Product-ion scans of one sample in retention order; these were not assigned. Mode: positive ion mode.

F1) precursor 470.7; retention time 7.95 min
peaks = [(221.2,20),(343.5,33),(357.5,46),(361.5,33),(375.5,63),(389.5,34),(393.5,34),(403.5,64),(403.6,38),(407.6,46),(417.6,36),(417.6,46),(421.6,79),(421.6,34),(435.6,100),(435.6,70),(453.6,87),(453.7,42),(470.7,33),(470.7,24)]

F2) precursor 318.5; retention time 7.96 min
peaks = [(111.2,13),(167.2,18),(187.3,11),(191.3,38),(205.3,25),(209.3,17),(223.4,29),(233.3,36),(241.3,13),(248.2,7),(251.4,59),(259.4,11),(265.4,100),(283.4,11),(318.5,14),(318.6,32),(318.6,20)]

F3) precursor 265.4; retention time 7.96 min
peaks = [(85.1,10),(107.2,26),(109.1,13),(121.2,21),(135.2,25),(145.2,22),(149.2,25),(159.3,21),(163.2,22),(163.3,29),(177.3,21),(187.3,39),(191.3,43),(205.3,26),(205.3,57),(219.4,26),(233.3,67),(247.4,50),(265.4,100)]

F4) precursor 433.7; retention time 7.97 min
peaks = [(170.3,13),(173.5,9),(307.4,11),(321.5,9),(339.5,9),(367.5,12),(385.5,15),(393.5,11),(399.6,12),(415.6,10),(415.7,17),(416.6,12),(416.6,9),(417.6,14),(417.6,16),(433.6,34),(433.6,23),(433.7,8),(433.7,11),(433.7,100)]

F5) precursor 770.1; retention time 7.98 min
peaks = [(113.1,12),(163.2,15),(173.5,100),(173.5,20),(187.5,12),(193.6,13),(199.8,11),(200.7,12),(207.3,13),(250.3,11),(252.0,12),(255.4,11),(285.4,12),(288.5,11),(304.4,12),(312.9,11),(344.2,14),(368.3,12),(490.8,15),(671.9,15),(736.0,15),(770.1,41)]

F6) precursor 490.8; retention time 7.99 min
peaks = [(93.2,1),(109.2,1),(110.2,42),(111.2,3),(416.7,8),(417.7,2),(444.8,1),(454.7,2),(455.8,1),(459.6,1),(462.8,2),(472.8,27),(473.6,1),(473.7,1),(473.8,9),(490.7,1),(490.7,1),(490.8,100)]

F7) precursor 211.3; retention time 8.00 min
peaks = [(81.1,4),(83.1,10),(91.1,12),(93.2,12),(95.1,100),(95.2,11),(97.2,12),(105.2,12),(107.2,9),(115.1,2),(119.2,19),(121.2,9),(133.2,18),(135.2,10),(137.2,42),(151.3,28),(161.3,11),(179.3,44)]

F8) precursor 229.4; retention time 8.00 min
peaks = [(81.1,4),(81.2,12),(91.1,27),(93.2,71),(95.1,28),(99.1,44),(105.2,11),(107.2,15),(111.2,14),(119.2,32),(133.2,100),(137.2,30),(146.8,3),(146.9,3),(151.3,89),(165.3,14),(171.3,13),(179.3,92),(197.3,12)]

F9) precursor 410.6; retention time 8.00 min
peaks = [(273.4,6),(287.4,7),(301.4,6),(301.4,6),(315.4,8),(333.5,10),(343.5,6),(347.5,8),(361.5,11),(375.5,13),(375.6,10),(379.5,7),(393.5,19),(393.6,11),(410.6,9),(410.6,100),(410.7,4)]

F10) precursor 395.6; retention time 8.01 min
peaks = [(257.4,53),(285.4,42),(289.4,40),(301.4,47),(315.5,44),(317.5,68),(331.5,40),(347.5,40),(361.5,40),(361.5,100),(363.5,42),(377.5,42),(379.5,64),(379.6,87),(395.5,57),(395.6,70)]

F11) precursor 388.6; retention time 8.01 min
peaks = [(163.2,39),(217.3,94),(233.3,33),(261.4,49),(265.4,35),(275.4,39),(293.4,35),(293.4,58),(311.4,33),(321.5,63),(339.4,41),(339.5,60),(353.5,34),(353.5,79),(371.5,34),(388.6,44),(388.6,93),(388.7,100)]

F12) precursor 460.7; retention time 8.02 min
peaks = [(98.2,10),(173.5,8),(254.5,15),(273.4,4),(315.4,4),(333.5,4),(347.5,5),(351.5,4),(361.5,5),(365.5,6),(375.5,6),(392.7,4),(393.5,10),(406.7,58),(407.6,5),(407.7,14),(411.6,5),(424.7,22),(425.6,4),(425.6,7),(425.7,5),(460.7,100)]

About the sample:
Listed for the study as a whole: Synechococcus, environmental samples
Acquired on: Orbitrap ID-X
Sample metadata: extract: PPL solid-phase extraction; method: Orbitrap ID-X, positive mode, MS2
Data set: DOM Interlab-LCMS 2021 - lab13
